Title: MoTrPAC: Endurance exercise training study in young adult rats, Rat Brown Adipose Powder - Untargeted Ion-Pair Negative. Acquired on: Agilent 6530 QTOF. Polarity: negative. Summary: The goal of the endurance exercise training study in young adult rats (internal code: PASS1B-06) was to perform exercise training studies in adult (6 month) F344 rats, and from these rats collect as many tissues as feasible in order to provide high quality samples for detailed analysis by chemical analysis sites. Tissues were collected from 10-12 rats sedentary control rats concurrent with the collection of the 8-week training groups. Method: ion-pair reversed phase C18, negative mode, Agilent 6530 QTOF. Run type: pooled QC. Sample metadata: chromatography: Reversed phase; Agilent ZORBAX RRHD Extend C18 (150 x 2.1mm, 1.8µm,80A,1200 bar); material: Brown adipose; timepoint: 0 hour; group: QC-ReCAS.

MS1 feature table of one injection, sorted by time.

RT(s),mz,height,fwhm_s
807,610.034,2.9e3,44
807,666.039,2.7e3,45
807,418.999,2.7e3,21
807,752.052,2.6e3,35
807,451.005,2.5e3,30
807,672.042,2.5e3,51
807,760.045,2.4e3,42
807,700.041,2.4e3,18
807,529.063,2.4e3,4
807,762.053,2.4e3,40
807,859.061,1.9e3,18
807,406.999,1.8e3,21
808,651.032,5.5e3,52
808,555.354,4.9e3,4
808,733.040,4.8e3,50
808,735.047,4.6e3,27
808,797.051,3.4e3,36
808,807.052,3.1e3,26
808,511.012,3.1e3,17
808,827.051,3.0e3,43
808,819.053,3.0e3,46
808,489.008,2.9e3,23
808,674.045,2.8e3,35
808,837.057,2.8e3,23
808,841.053,2.4e3,43
808,790.051,2.4e3,21
808,624.034,2.4e3,19
808,585.329,2.0e3,5
808,893.067,1.9e3,15
809,683.032,5.4e3,29
809,741.042,5.2e3,49
809,695.034,5.0e3,59
809,549.020,4.7e3,62
809,687.037,4.3e3,38
809,531.018,3.8e3,18
809,785.046,3.6e3,34
809,539.016,3.5e3,29
809,632.030,3.4e3,52
809,688.039,3.3e3,23
809,529.009,3.2e3,12
809,823.049,3.2e3,37
809,660.041,3.0e3,54
809,813.056,2.9e3,26
809,716.045,2.9e3,26
809,766.047,2.7e3,16
809,620.035,2.7e3,22
809,756.050,2.7e3,42
809,806.052,2.6e3,35
809,608.040,2.6e3,15
809,768.054,2.5e3,40
809,469.008,2.5e3,12
809,865.060,2.0e3,21
809,871.058,2.0e3,18
809,873.052,1.8e3,11
810,637.025,5.5e3,36
810,713.035,5.4e3,58
810,679.039,5.0e3,36
810,711.041,4.8e3,41
810,625.029,4.4e3,30
810,759.042,4.4e3,48
810,757.044,4.1e3,38
810,628.039,3.2e3,21
810,809.047,2.8e3,57
810,823.059,2.5e3,16
810,845.064,2.4e3,23
810,843.055,2.2e3,25
810,836.058,1.8e3,40
811,727.035,5.6e3,55
811,729.041,5.3e3,47
811,585.025,4.5e3,59
811,737.043,4.2e3,26
811,789.047,3.7e3,42
811,803.051,3.6e3,38
811,781.049,3.4e3,55
811,863.056,2.2e3,31
812,464.301,5.6e3,5
812,773.046,4.0e3,48
812,751.042,3.9e3,49
812,767.048,3.5e3,45
812,642.041,3.1e3,25
812,817.056,3.0e3,34
812,662.041,2.9e3,28
812,811.053,2.9e3,40
812,815.054,2.8e3,58
812,855.057,2.7e3,37
812,602.023,2.4e3,29
812,843.062,2.3e3,22
812,839.056,2.2e3,12
812,622.035,2.2e3,18
812,806.065,2.0e3,7
812,481.003,2.0e3,11
812,879.060,2.0e3,36
813,527.297,6.3e3,6
813,669.029,5.6e3,42
813,705.039,4.6e3,59
813,719.039,4.4e3,62
813,747.044,4.4e3,48
813,595.024,4.2e3,27
813,617.021,4.0e3,20
813,684.039,2.9e3,38
813,833.054,2.7e3,41
813,776.049,2.7e3,31
813,764.051,2.7e3,35
813,772.057,2.5e3,22
813,700.049,2.4e3,11
813,847.058,2.4e3,49
813,416.276,2.2e3,7
814,655.025,4.2e3,24
814,311.223,3.8e3,9
814,791.051,3.3e3,28
814,734.049,3.0e3,43
814,754.053,2.9e3,45
814,736.053,2.9e3,26
814,652.036,2.9e3,22
814,758.047,2.6e3,31
814,668.037,2.4e3,50
814,459.003,2.3e3,12
814,778.047,2.3e3,43
814,588.032,2.2e3,23
815,447.134,7.6e3,5
815,785.053,4.4e3,30
815,702.051,3.8e3,8
815,565.017,3.4e3,17
815,646.032,3.2e3,36
815,510.130,3.1e3,5
815,825.054,2.7e3,49
815,869.063,2.7e3,51
815,437.002,2.4e3,11
815,630.026,2.4e3,18
815,786.050,2.2e3,33
815,832.056,1.8e3,13
816,715.040,5.1e3,48
816,599.018,3.9e3,21
816,779.046,3.8e3,43
816,664.035,3.2e3,52
816,738.045,2.9e3,34
816,750.056,2.5e3,20
816,650.027,2.4e3,7
816,457.002,2.4e3,19
816,606.024,2.1e3,17
816,455.003,2.1e3,15
816,696.383,2.0e3,4
816,534.019,1.8e3,24
817,701.033,4.7e3,38
817,743.043,4.1e3,60
817,673.028,4.0e3,18
817,731.039,3.7e3,54
817,541.010,3.0e3,5
817,678.040,2.9e3,59
817,694.044,2.9e3,37
817,766.054,2.5e3,24
817,800.056,2.2e3,27
817,596.025,2.1e3,17
817,566.020,2.1e3,12
817,552.016,2.0e3,15
817,453.000,2.0e3,9
817,664.354,1.8e3,7
817,570.019,1.8e3,10
818,597.022,4.1e3,17
818,445.200,3.9e3,5
818,309.207,3.8e3,15
818,708.044,3.3e3,49
818,656.047,3.0e3,55
818,722.046,3.0e3,56
818,714.038,2.8e3,21
818,720.048,2.7e3,47
818,718.052,2.6e3,11
818,790.052,2.3e3,25
818,760.053,2.2e3,13
818,782.050,2.1e3,23
818,837.062,2.0e3,11
818,804.046,2.0e3,40
818,469.003,1.9e3,14
819,703.040,4.1e3,54
819,671.030,3.2e3,14
819,770.053,2.8e3,37
819,575.018,2.8e3,12
819,521.009,2.3e3,15
819,535.018,2.3e3,11
819,590.019,2.2e3,10
819,618.021,2.2e3,13
819,804.060,2.1e3,23
819,794.057,2.1e3,26
819,812.044,2.0e3,39
819,816.055,2.0e3,43
819,461.001,2.0e3,10
819,792.049,2.0e3,12
819,838.059,1.8e3,35
820,430.292,3.3e3,6
820,724.046,2.9e3,22
820,682.028,2.9e3,21
820,740.049,2.7e3,46
820,826.041,2.6e3,37
820,744.050,2.6e3,45
820,802.059,2.5e3,31
820,644.039,2.3e3,7
820,820.052,2.0e3,30
820,810.057,1.8e3,42
821,362.159,7.5e3,5
821,359.188,7.1e3,5
